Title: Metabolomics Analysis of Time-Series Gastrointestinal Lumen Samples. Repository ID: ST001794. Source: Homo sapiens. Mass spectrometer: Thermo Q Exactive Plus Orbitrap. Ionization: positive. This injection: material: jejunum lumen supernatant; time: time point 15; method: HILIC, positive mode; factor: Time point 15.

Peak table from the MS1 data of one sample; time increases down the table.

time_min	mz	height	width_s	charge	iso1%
1.14	95.086	3.6e5	5	-	-
1.14	300.218	2.8e5	2	-	-
1.14	229.192	2.5e5	4	-	-
1.15	259.239	1.9e6	2	1	12
1.15	171.150	1.3e6	3	1	10
1.15	311.186	5.2e5	2	-	-
1.15	356.244	4.7e5	2	-	-
1.15	102.092	4.4e5	2	-	-
1.15	149.118	4.3e5	3	-	-
1.15	432.239	3.5e5	3	1	25
1.15	179.144	2.6e5	2	-	-
1.15	197.154	2.4e5	2	-	-
1.16	183.102	8.1e5	2	1	10
1.16	60.045	7.3e5	5	-	-
1.16	246.171	5.0e5	2	-	-
1.16	218.139	3.6e5	2	-	-
1.16	216.160	2.5e5	3	-	-
1.16	191.128	2.5e5	2	-	-
1.16	101.079	5.8e5	16	-	-
1.16	363.156	5.7e5	2	-	-
1.16	330.265	4.9e5	5	1	23
1.16	263.222	2.6e5	2	-	-
1.17	372.348	1.3e6	2	1	24
1.17	245.223	1.2e6	3	1	12
1.17	417.406	4.4e5	2	-	-
1.17	358.296	3.2e5	3	1	25
1.17	183.139	2.8e5	3	-	-
1.17	580.495	2.5e5	2	-	-
1.18	201.160	4.6e5	2	-	-
1.18	309.228	3.2e5	2	-	-
1.19	126.055	4.6e5	2	-	-
1.20	186.149	2.5e6	2	1	11
1.20	303.135	2.3e6	2	1	15
1.20	88.112	8.7e5	15	-	-
1.20	231.207	7.4e5	2	-	-
1.20	227.165	6.0e5	3	-	-
1.20	392.065	4.8e5	2	-	-
1.20	214.145	4.2e5	4	1	10
1.20	364.107	4.1e5	2	-	-
1.20	273.007	4.0e5	2	-	-
1.20	193.050	3.0e5	3	-	-
1.20	341.031	2.9e5	2	-	-
1.20	209.154	2.8e5	4	-	-
1.20	290.233	2.7e5	2	-	-
1.20	224.150	2.6e5	2	-	-
1.20	301.038	2.5e5	2	-	-
1.20	340.086	2.3e5	2	-	-
1.20	471.380	1.6e6	2	1	24
1.20	242.176	1.4e6	2	1	13
1.20	188.129	4.3e5	2	-	-
1.20	516.438	4.1e5	2	1	33
1.20	287.234	4.1e5	2	-	-
1.20	394.133	2.6e5	2	-	-
1.20	198.149	2.6e5	2	-	-
1.20	259.075	2.5e5	2	-	-
1.21	60.045	8.5e5	3	-	-
1.21	347.161	7.5e5	5	-	-
1.21	229.144	6.8e5	3	1	12
1.21	152.128	4.8e5	2	-	-
1.21	196.119	4.2e5	2	-	-
1.21	92.037	4.0e5	2	-	-
1.21	179.092	3.4e5	2	-	-
1.21	73.065	2.5e5	2	-	-
1.22	123.100	7.8e5	10	-	-
1.23	217.191	2.3e6	2	1	11
1.23	109.101	1.8e6	2	1	11
1.23	155.107	1.0e6	2	1	8
1.23	232.191	5.2e5	2	-	-
1.23	214.150	4.4e5	3	-	-
1.23	240.145	3.8e5	2	-	-
1.23	223.118	3.1e5	2	-	-
1.23	264.181	2.8e5	3	-	-
1.23	285.160	2.5e5	2	-	-
1.23	244.228	2.4e5	2	-	-
1.24	443.349	3.2e5	2	1	34
1.24	317.187	3.0e5	2	-	-
1.24	228.160	2.5e5	2	-	-
1.24	287.140	1.4e6	2	1	18
1.24	94.065	1.3e6	2	1	7
1.24	437.375	4.9e5	3	1	33
1.24	342.098	2.8e5	2	-	-
1.26	80.050	9.3e5	2	-	-
1.26	95.086	8.1e5	1	1	10
1.26	347.125	5.8e5	2	-	-
1.26	230.212	4.9e5	2	-	-
1.26	287.023	3.0e5	2	-	-
1.27	158.118	2.4e6	1	1	8
1.27	74.097	2.3e6	8	-	-
1.27	368.117	6.7e5	2	1	22
1.27	103.006	5.3e5	2	-	-
1.27	203.176	5.1e5	3	-	-
1.27	141.091	3.8e5	2	-	-
1.27	288.160	2.6e5	2	-	-
1.28	238.202	1.2e6	2	-	-
1.28	210.171	9.3e5	2	-	-
1.28	415.318	5.6e5	2	1	22
1.28	214.030	4.6e5	3	-	-
1.28	117.091	4.0e5	2	-	-
1.28	345.182	3.8e5	3	1	23
1.28	196.085	3.3e5	2	-	-
1.28	237.171	2.5e5	3	-	-
1.28	232.155	2.4e5	2	-	-
1.29	261.254	1.2e6	2	1	13
1.29	218.118	2.4e5	3	-	-
1.30	316.285	4.1e5	2	1	16
1.30	165.113	2.6e5	2	-	-
1.30	361.343	2.4e5	2	-	-
1.31	451.103	1.3e6	2	1	19
1.31	286.238	7.1e5	2	-	-
1.31	214.036	3.7e5	6	-	-
1.32	209.139	3.3e5	2	-	-
1.32	462.107	3.0e5	3	1	13
1.32	77.039	1.6e6	3	-	-
1.32	417.049	1.1e6	2	1	19
1.32	329.133	6.9e5	4	1	20
1.32	214.032	5.8e5	13	-	-
1.32	81.070	2.5e5	3	-	-
1.32	420.296	2.5e5	2	-	-
1.33	99.089	3.4e5	2	-	-
1.33	205.098	3.1e5	4	-	-
1.34	271.112	1.0e6	2	1	14
1.34	88.112	8.7e5	10	-	-
1.34	202.181	6.8e5	2	-	-
1.34	597.272	6.5e5	2	1	36
1.34	214.145	5.3e5	4	-	-
1.34	347.161	2.8e5	2	-	-
1.34	370.060	2.5e5	2	-	-
1.35	77.039	1.5e6	15	-	-
1.36	354.119	2.4e6	2	1	17
1.36	74.097	2.2e6	6	-	-
1.36	337.093	1.4e6	2	1	21
1.36	163.039	9.2e5	2	-	-
1.36	209.093	3.9e5	2	-	-
1.36	884.172	3.6e5	2	-	-
1.36	84.045	3.4e5	3	-	-
1.36	303.265	1.1e6	2	1	20
1.36	144.102	5.2e5	6	1	11
1.36	158.082	2.4e5	2	-	-
1.37	240.196	1.9e6	2	1	13
1.38	265.050	1.6e6	2	-	-
1.38	168.066	8.9e5	2	-	-
1.38	186.113	3.3e5	2	-	-
1.38	293.081	3.2e5	2	-	-
1.38	386.055	2.7e5	2	-	-
1.39	74.097	1.8e6	3	-	-
1.39	451.103	5.5e5	2	-	-
1.39	188.165	7.5e5	2	-	-
1.41	487.375	2.3e6	2	1	30
1.41	180.175	2.2e6	2	1	10
1.41	61.046	1.7e6	2	-	-
1.41	61.047	1.1e6	2	-	-
1.41	163.148	9.2e5	2	-	-
1.41	181.159	7.8e5	2	-	-
1.41	337.092	7.2e5	3	-	-
1.41	227.165	5.8e5	2	-	-
1.41	209.154	5.2e5	2	-	-
1.41	227.178	4.4e5	3	-	-
1.41	81.070	3.5e5	3	-	-
1.41	72.311	3.4e5	2	-	-
1.41	374.127	3.3e5	2	-	-
1.41	331.129	3.1e5	2	-	-
1.41	138.128	3.0e5	2	-	-
1.41	319.082	3.0e5	2	-	-
1.41	91.054	2.6e5	2	-	-
1.41	173.133	2.5e5	2	-	-
1.41	61.297	2.4e5	2	-	-
1.42	266.173	1.8e6	3	1	13
1.42	208.170	1.4e6	2	1	13
1.42	102.128	1.3e6	7	-	-
1.42	245.176	1.1e6	2	-	-
1.42	134.064	4.9e5	3	-	-
1.42	417.049	4.6e5	5	-	-
1.42	95.086	3.5e5	3	-	-
1.42	88.112	8.1e5	4	-	-
1.42	92.037	3.4e5	5	-	-
1.42	119.069	3.2e5	195	-	-
1.43	74.097	2.0e6	3	-	-
1.43	422.076	9.2e5	4	1	19
1.43	198.059	7.8e5	2	-	-
1.43	294.136	7.8e5	2	-	-
1.43	405.049	4.6e5	2	-	-
1.43	370.096	4.2e5	2	1	23
1.43	290.139	3.3e5	2	-	-
1.43	428.102	2.9e5	3	-	-
1.43	259.099	2.6e5	2	-	-
1.43	278.016	2.4e5	2	-	-
1.44	322.167	1.1e6	2	-	-
1.44	321.171	3.0e5	2	-	-
1.44	335.044	2.5e5	1	-	-
1.45	102.128	1.3e6	2	-	-
1.45	368.135	3.4e5	2	-	-
1.45	351.108	2.9e5	2	-	-
1.46	184.170	8.4e5	2	1	13
1.46	166.159	6.2e5	2	-	-
1.46	252.158	4.7e5	2	-	-
1.46	286.039	3.5e5	2	-	-
1.46	242.996	2.8e5	4	-	-
1.46	149.133	2.4e5	2	-	-
1.46	206.081	2.4e5	3	-	-
1.47	412.245	1.5e6	2	1	26
